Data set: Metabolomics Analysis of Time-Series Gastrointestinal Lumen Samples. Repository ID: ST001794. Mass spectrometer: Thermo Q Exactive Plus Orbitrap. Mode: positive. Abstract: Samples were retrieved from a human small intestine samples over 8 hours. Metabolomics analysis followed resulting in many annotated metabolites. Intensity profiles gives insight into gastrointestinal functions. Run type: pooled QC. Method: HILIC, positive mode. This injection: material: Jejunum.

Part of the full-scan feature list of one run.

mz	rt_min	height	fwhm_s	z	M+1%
302.2082	6.85	3.8e5	2	-	-
336.1926	6.85	3.2e5	2	-	-
129.1026	6.85	2.6e5	2	-	-
528.3187	6.85	2.4e5	2	-	-
352.1038	6.85	2.4e5	1	1	33
362.2085	6.86	2.4e5	4	-	-
295.1661	6.87	2.2e6	2	1	16
214.1442	6.87	3.3e5	5	-	-
338.3427	6.87	2.4e5	6	-	-
118.0867	6.90	1.8e6	2	-	-
77.0387	6.90	1.6e6	9	-	-
214.1475	6.90	6.2e5	58	-	-
713.0687	6.90	3.8e5	6	-	-
711.0715	6.90	3.4e5	5	-	-
715.0655	6.90	3.0e5	5	-	-
145.1088	6.90	2.9e5	3	-	-
214.0302	6.92	4.4e5	3	-	-
336.1926	6.92	2.4e5	2	-	-
84.9114	6.93	6.6e5	3	-	-
88.1123	6.93	5.0e5	5	-	-
300.1562	6.93	4.5e5	2	-	-
393.2127	6.93	3.5e5	2	-	-
279.1382	6.93	3.2e5	4	-	-
450.1771	6.93	1.9e6	2	1	22
400.0918	6.93	4.3e5	2	1	9
345.2142	6.93	4.3e5	2	-	-
511.2848	6.93	3.2e5	3	1	37
359.2298	6.93	3.1e5	2	-	-
369.1191	6.93	3.0e5	3	-	-
399.1774	6.94	1.5e6	2	1	19
354.1194	6.94	1.1e6	3	1	15
414.1768	6.94	8.1e5	2	-	-
511.3755	6.94	7.1e5	2	1	31
495.3804	6.94	4.0e5	2	1	38
383.4005	6.94	3.1e5	2	-	-
275.1247	6.94	3.0e5	2	-	-
80.9480	6.94	2.4e5	3	-	-
102.1280	6.95	2.0e6	13	-	-
115.1233	6.95	1.0e6	8	-	-
352.1624	6.95	8.1e5	3	1	19
116.1073	6.95	6.8e5	15	-	-
606.4245	6.95	5.2e5	3	1	39
657.4346	6.96	9.0e5	2	1	37
629.4026	6.97	1.5e6	2	1	39
634.3581	6.97	1.3e6	2	1	37
360.1927	6.97	1.1e6	6	1	23
432.3119	6.97	8.7e5	2	1	29
816.4669	6.97	7.5e5	2	-	-
414.3013	6.97	7.3e5	2	1	24
450.3228	6.97	5.9e5	2	1	25
612.3760	6.97	3.2e5	2	1	37
431.3853	6.97	3.2e5	4	1	31
249.0618	6.97	2.7e5	2	-	-
88.0760	6.97	2.6e6	3	-	-
409.1880	6.97	2.0e6	2	1	23
243.0536	6.97	6.4e5	3	-	-
160.0973	6.97	6.2e5	3	-	-
146.0604	6.97	4.7e5	3	-	-
159.0921	6.97	3.8e5	3	-	-
144.0812	6.97	3.5e5	2	-	-
113.1076	6.98	1.9e6	7	-	-
227.0797	6.98	1.8e6	3	1	16
131.1182	6.98	1.8e6	1	1	10
417.2382	6.98	1.6e6	2	1	22
196.1220	6.98	1.0e6	2	1	13
194.1088	6.98	9.8e5	3	-	-
285.1218	6.98	4.4e5	5	-	-
416.2320	6.98	3.2e5	2	-	-
211.1354	6.98	2.7e5	2	-	-
88.0759	6.99	2.7e6	9	-	-
103.0544	6.99	1.7e6	1	1	10
77.0387	6.99	1.6e6	4	-	-
235.1299	6.99	1.1e6	2	-	-
114.0916	6.99	1.0e6	7	-	-
302.1507	6.99	5.1e5	4	1	12
316.2237	6.99	3.1e5	3	-	-
251.1040	6.99	3.0e5	3	-	-
234.1236	6.99	3.0e5	2	-	-
143.0819	7.00	6.4e5	3	-	-
131.0495	7.00	5.2e5	3	-	-
149.0602	7.00	5.0e5	3	-	-
167.0836	7.00	2.8e5	3	-	-
74.0941	7.00	2.5e5	2	-	-
173.1307	7.00	2.3e6	2	-	-
402.2010	7.00	1.7e6	2	1	16
127.1250	7.00	8.2e5	2	-	-
438.2720	7.00	7.8e5	3	1	25
326.2083	7.00	5.8e5	6	1	20
359.2297	7.00	5.8e5	2	1	33
418.1748	7.00	4.6e5	4	1	12
424.2566	7.00	4.4e5	3	-	-
91.0544	7.00	3.8e5	3	-	-
425.2761	7.00	3.6e5	5	-	-
381.2115	7.00	3.2e5	3	-	-
107.0494	7.00	3.0e5	3	-	-
109.0922	7.00	2.4e5	2	-	-
112.0507	7.01	1.0e6	1	-	-
332.2189	7.01	8.1e5	2	-	-
354.2008	7.01	3.7e5	2	-	-
346.2345	7.01	3.6e5	2	-	-
181.0976	7.01	2.9e5	3	-	-
244.0935	7.02	2.2e6	2	-	-
113.1076	7.02	2.1e6	2	-	-
385.2454	7.02	5.0e5	3	-	-
266.0754	7.02	4.4e5	2	-	-
282.0496	7.04	7.8e5	2	-	-
226.1557	7.04	7.1e5	2	-	-
273.0492	7.04	2.7e5	2	-	-
292.1750	7.04	6.4e5	2	-	-
152.0710	7.05	1.9e6	3	1	9
112.8960	7.05	8.8e5	2	-	-
214.0349	7.05	5.6e5	12	-	-
240.1239	7.05	2.8e5	3	-	-
241.9985	7.05	2.5e5	2	-	-
214.0744	7.06	4.1e5	16	-	-
280.8194	7.06	2.8e5	2	-	-
190.0269	7.07	2.5e5	2	-	-
118.0866	7.08	2.0e6	4	-	-
460.7691	7.08	3.1e5	4	-	-
214.1020	7.08	9.5e5	6	-	-
544.7309	7.08	4.0e5	4	-	-
156.0425	7.09	5.7e5	4	-	-
86.0963	7.09	3.7e5	2	-	-
189.0529	7.09	3.4e5	4	-	-
208.8849	7.09	3.0e5	4	-	-
626.6944	7.09	2.7e5	3	-	-
252.0463	7.10	2.8e6	4	1	11
290.8481	7.10	2.5e6	4	1	4
206.8865	7.10	1.2e6	5	-	-
458.7711	7.10	7.0e5	4	-	-
542.7328	7.10	6.9e5	4	-	-
124.9230	7.10	6.7e5	3	-	-
249.1276	7.10	4.3e5	3	-	-
374.8095	7.10	4.2e5	4	-	-
113.1076	7.11	2.3e6	6	-	-
234.1261	7.11	2.4e5	5	-	-
291.9758	7.12	5.7e5	3	-	-
375.9375	7.12	4.6e5	3	-	-
302.2082	7.12	3.0e5	4	-	-
377.0653	7.12	2.8e5	2	-	-
645.3391	7.14	2.3e6	4	1	39
214.0854	7.14	1.9e6	4	-	-
77.0388	7.14	1.5e6	11	-	-
141.1588	7.14	1.4e6	3	-	-
683.2949	7.14	1.3e6	5	1	31
218.0770	7.14	1.2e6	3	-	-
95.1532	7.14	4.2e5	3	-	-
196.1662	7.14	3.1e5	4	-	-
529.3146	7.14	3.0e5	2	-	-
88.0759	7.15	2.6e6	3	-	-
214.1499	7.15	4.7e5	5	-	-
112.8960	7.16	6.6e5	6	-	-
182.0584	7.16	5.8e5	2	-	-
67.4853	7.16	2.3e5	6	-	-
75.1002	7.18	1.7e6	2	-	-
141.1390	7.19	7.2e5	19	-	-
72.0810	7.19	6.9e5	29	-	-
660.8837	7.19	3.4e5	2	2	72
405.2175	7.19	2.8e5	3	-	-
214.1013	7.20	7.4e5	5	-	-
629.3649	7.20	2.5e5	5	1	41
267.1115	7.20	2.4e5	3	-	-
228.0870	7.21	3.8e5	4	-	-
74.0853	7.21	2.7e5	9	-	-
295.1662	7.22	2.9e5	3	-	-
88.0759	7.23	2.7e6	7	-	-
75.0999	7.23	2.1e6	6	-	-
74.0847	7.23	3.4e5	8	-	-
214.1447	7.24	4.3e5	6	-	-
288.1926	7.24	2.4e5	2	-	-
102.1280	7.26	2.1e6	10	-	-
116.1073	7.26	1.0e6	16	-	-
214.0327	7.27	5.8e5	30	-	-
267.1558	7.27	2.9e5	9	-	-
130.0866	7.27	1.4e6	3	1	5
85.0286	7.27	4.2e5	3	-	-
206.1361	7.27	4.0e5	3	-	-
126.1368	7.30	1.4e6	3	-	-
96.1594	7.30	1.2e6	2	-	-
64.1032	7.30	2.8e5	2	-	-
165.0991	7.30	2.6e5	3	-	-
66.1157	7.30	2.5e5	3	-	-
185.1964	7.30	1.7e6	4	-	-
77.0388	7.30	1.5e6	12	-	-
176.1398	7.30	1.0e6	4	-	-
236.1501	7.30	8.9e5	3	-	-
114.0917	7.30	7.4e5	14	-	-
176.0663	7.30	6.8e5	4	-	-
149.1251	7.30	6.4e5	3	-	-
128.1404	7.30	6.0e5	3	-	-
140.0685	7.30	4.2e5	3	-	-
244.2226	7.30	2.5e5	2	-	-
260.0540	7.31	6.1e5	4	-	-
251.1374	7.31	5.2e5	4	-	-
214.1500	7.31	4.4e5	7	-	-
69.0701	7.31	2.9e5	3	-	-
88.0759	7.32	2.6e6	9	-	-
141.1588	7.32	1.4e6	2	-	-
244.0800	7.32	9.5e5	5	1	6
95.1531	7.32	6.2e5	2	-	-
196.0238	7.32	2.5e5	4	-	-
118.0655	7.33	2.5e6	11	-	-
115.0869	7.33	9.6e5	2	-	-
141.1390	7.33	8.5e5	9	-	-
277.0902	7.33	3.9e5	2	-	-
479.2987	7.33	3.7e5	7	-	-
204.0873	7.33	3.0e5	8	-	-
196.0976	7.33	2.4e5	4	-	-
186.1293	7.33	2.7e5	3	-	-
306.0816	7.34	5.0e5	3	-	-
322.0558	7.34	4.5e5	3	-	-
238.1080	7.34	4.3e5	3	-	-
456.2828	7.34	3.7e5	2	-	-
478.2647	7.34	2.6e5	3	-	-
284.0998	7.35	8.1e5	3	1	14
152.0571	7.35	3.4e5	3	-	-
611.3488	7.35	2.6e5	2	2	51
75.0999	7.36	2.5e6	4	-	-
116.1073	7.36	1.2e6	7	-	-
88.1123	7.36	7.3e5	45	-	-
347.0958	7.37	4.0e5	3	-	-
62.0603	7.37	2.4e6	2	1	3
98.0967	7.37	5.2e5	7	-	-
396.2141	7.38	3.7e5	2	-	-
249.1274	7.38	3.5e5	2	-	-
246.0956	7.39	1.0e6	3	1	11
141.1390	7.39	9.4e5	5	-	-
224.1136	7.39	5.7e5	3	-	-
129.1217	7.40	2.2e6	2	-	-
281.1504	7.40	8.9e5	3	1	16
237.1241	7.40	7.8e5	4	1	15
143.1547	7.40	6.3e5	41	-	-
255.1347	7.41	5.0e5	3	-	-
112.0953	7.41	4.2e5	36	-	-
277.1167	7.41	3.1e5	3	-	-
122.0967	7.43	2.9e5	17	-	-
116.1073	7.44	1.3e6	5	-	-
240.1238	7.44	4.5e5	3	-	-
141.1390	7.46	9.6e5	4	-	-
220.0974	7.46	3.5e5	3	-	-
214.0302	7.47	3.8e5	10	-	-
366.1556	7.49	2.9e5	3	-	-
115.1233	7.49	2.0e6	30	-	-
217.1551	7.49	1.5e6	3	1	11
347.0957	7.50	5.0e5	4	-	-
282.1205	7.51	1.6e6	3	1	11
194.0229	7.53	4.3e5	4	-	-
244.1123	7.53	3.6e5	3	-	-
133.0321	7.53	6.5e5	3	-	-
295.1661	7.53	4.3e5	2	-	-
276.1350	7.53	3.0e5	3	-	-
88.0759	7.54	2.4e6	13	-	-
139.0524	7.54	7.9e5	3	-	-
196.1087	7.54	5.3e5	3	-	-
176.0113	7.54	4.3e5	3	-	-
74.0847	7.54	4.1e5	12	-	-
157.1026	7.54	4.0e5	3	-	-
200.9887	7.54	3.5e5	3	-	-
116.0473	7.54	3.1e5	3	-	-
104.0531	7.54	2.6e5	3	-	-
94.0654	7.54	2.4e5	3	-	-
115.1233	7.55	1.8e6	18	-	-
116.1073	7.55	1.4e6	6	-	-
141.0824	7.55	4.8e5	3	-	-
87.0919	7.55	4.1e5	33	-	-
623.3771	7.55	2.6e5	3	-	-
141.0741	7.55	2.5e5	3	-	-
72.0810	7.56	9.4e5	11	-	-
202.0730	7.56	3.9e5	3	-	-
139.0610	7.56	3.1e5	4	-	-
260.1518	7.56	3.2e5	29	-	-
214.1092	7.56	2.7e5	24	-	-
298.1157	7.56	2.7e5	5	-	-
267.1348	7.57	3.4e5	3	-	-
407.1170	7.57	2.5e5	4	-	-
237.1240	7.58	1.0e6	3	-	-
70.0653	7.59	8.8e5	7	-	-
279.1347	7.59	3.8e5	8	1	24
244.0799	7.60	7.9e5	14	-	-
389.2402	7.60	2.4e5	3	-	-
74.1079	7.60	4.1e5	4	-	-
70.0653	7.61	1.1e6	2	-	-
86.0602	7.61	3.5e5	3	-	-
317.0851	7.62	1.0e6	3	1	11
236.1500	7.62	1.0e6	3	1	11
255.0983	7.62	4.9e5	3	-	-
311.1221	7.62	4.7e5	3	-	-
330.2031	7.63	3.9e5	2	-	-
187.1082	7.63	5.5e5	3	1	8
357.1390	7.65	2.5e5	2	-	-
181.0587	7.65	2.4e5	3	-	-
223.1084	7.66	6.2e5	2	-	-
219.0271	7.68	8.8e5	9	1	5
383.1170	7.68	6.0e5	9	-	-
359.2297	7.68	2.5e5	2	-	-
194.1181	7.69	2.0e6	16	-	-
118.0654	7.69	1.7e6	5	-	-
180.0872	7.69	4.6e5	9	-	-
267.1348	7.69	3.2e5	3	-	-
293.0574	7.70	2.7e6	3	1	12
315.0393	7.70	6.7e5	3	-	-
207.0592	7.71	2.6e5	4	-	-
70.0653	7.71	1.5e6	3	-	-
117.1389	7.71	8.4e5	24	-	-
74.0945	7.71	4.6e5	7	-	-
214.0353	7.71	3.4e5	3	-	-
246.0956	7.72	1.4e6	3	1	9
195.1222	7.72	2.8e5	17	-	-
135.1019	7.73	7.2e5	54	-	-
274.1768	7.73	2.5e5	4	-	-
116.1073	7.74	1.7e6	7	-	-
114.0916	7.74	7.7e5	18	-	-
72.0810	7.75	1.2e6	7	-	-
134.1179	7.75	7.6e5	27	-	-
156.1500	7.75	5.7e5	34	-	-
180.0496	7.75	1.3e6	8	1	6
214.0317	7.75	4.4e5	8	-	-
169.1704	7.75	4.2e5	60	-	-
203.1396	7.76	7.6e5	11	-	-
88.1123	7.76	6.5e5	7	-	-
158.0676	7.76	3.6e5	9	-	-
118.1229	7.76	2.6e5	37	-	-
190.0979	7.76	2.4e5	4	-	-
160.0972	7.77	1.4e6	3	1	8
226.0457	7.77	5.1e5	2	-	-
126.1366	7.78	1.1e6	2	-	-
90.9768	7.78	9.5e5	4	-	-
70.0653	7.78	2.4e6	5	-	-
215.1396	7.78	1.8e6	5	-	-
146.0928	7.80	6.4e5	3	-	-
182.0818	7.81	1.4e6	11	-	-
64.0161	7.81	1.4e6	3	-	-
122.1086	7.81	1.1e6	3	-	-
117.0742	7.81	5.4e5	10	-	-
104.0709	7.83	2.6e5	9	-	-
260.1613	7.83	2.5e5	7	-	-
189.1239	7.84	1.1e6	8	-	-
77.1092	7.84	8.1e5	10	-	-
230.1587	7.84	3.1e5	7	-	-
241.1553	7.85	8.0e5	17	-	-
146.1180	7.85	7.7e5	6	-	-
160.0349	7.85	6.9e5	6	-	-
233.1503	7.85	4.9e5	10	-	-
173.0789	7.85	3.2e5	10	-	-
157.0840	7.85	2.5e5	7	-	-
118.0654	7.85	2.0e6	8	-	-
64.0161	7.86	2.4e6	4	-	-
566.8903	7.86	8.4e5	11	-	-
634.8779	7.86	6.3e5	11	-	-
167.0789	7.86	5.6e5	6	-	-
246.1457	7.86	3.8e5	6	-	-
238.0884	7.86	2.5e5	7	-	-
362.9273	7.87	2.7e6	5	1	6
294.9398	7.87	2.2e6	5	1	6
498.9025	7.87	1.2e6	10	1	12
218.1521	7.87	6.7e5	7	-	-
770.8532	7.87	5.2e5	9	1	9
304.0600	7.87	3.7e5	4	-	-
273.0564	7.87	3.7e5	7	-	-
220.1678	7.87	3.3e5	6	-	-
185.1153	7.87	3.2e5	7	-	-
430.9149	7.88	2.2e6	9	1	8
170.1008	7.88	1.7e6	7	-	-
225.0353	7.88	9.8e5	6	-	-
162.0506	7.88	9.4e5	7	-	-
184.0949	7.88	9.2e5	8	-	-
140.0686	7.88	7.5e5	20	-	-
702.8654	7.88	6.2e5	11	1	11
266.1606	7.88	5.9e5	7	-	-
306.0760	7.88	5.3e5	10	-	-
271.0409	7.88	4.7e5	6	-	-
211.1059	7.88	4.3e5	8	-	-
838.8412	7.88	4.0e5	10	-	-
258.1323	7.88	2.8e5	6	-	-
298.0259	7.88	2.6e5	10	-	-
219.1345	7.90	9.1e5	5	1	7
347.0958	7.90	5.7e5	13	-	-
75.1001	7.91	2.6e6	2	-	-
104.9926	7.91	3.0e5	5	-	-
144.1023	7.91	2.5e5	3	-	-
116.1073	7.91	2.2e6	11	-	-
114.0917	7.93	1.2e6	10	-	-
214.0312	7.93	5.6e5	4	-	-
387.1483	7.93	4.4e5	7	-	-
127.1402	7.93	3.6e5	3	-	-
70.0653	7.94	2.6e6	5	-	-
117.1389	7.94	1.2e6	17	-	-
144.1387	7.94	3.5e5	35	-	-
90.9769	7.95	2.5e6	2	-	-
214.1473	7.95	5.8e5	11	-	-
140.0686	7.95	4.3e5	4	-	-
183.1690	7.95	2.8e5	10	-	-
72.0810	7.96	2.0e6	15	1	5
141.1390	7.96	1.7e6	15	-	-
259.0932	7.96	5.6e5	3	-	-
88.0759	7.97	2.7e6	13	-	-
115.1233	7.97	2.3e6	27	-	-
425.2518	7.97	4.5e5	4	-	-
141.0662	7.97	2.7e6	1	1	8
134.1179	7.97	9.2e5	14	-	-
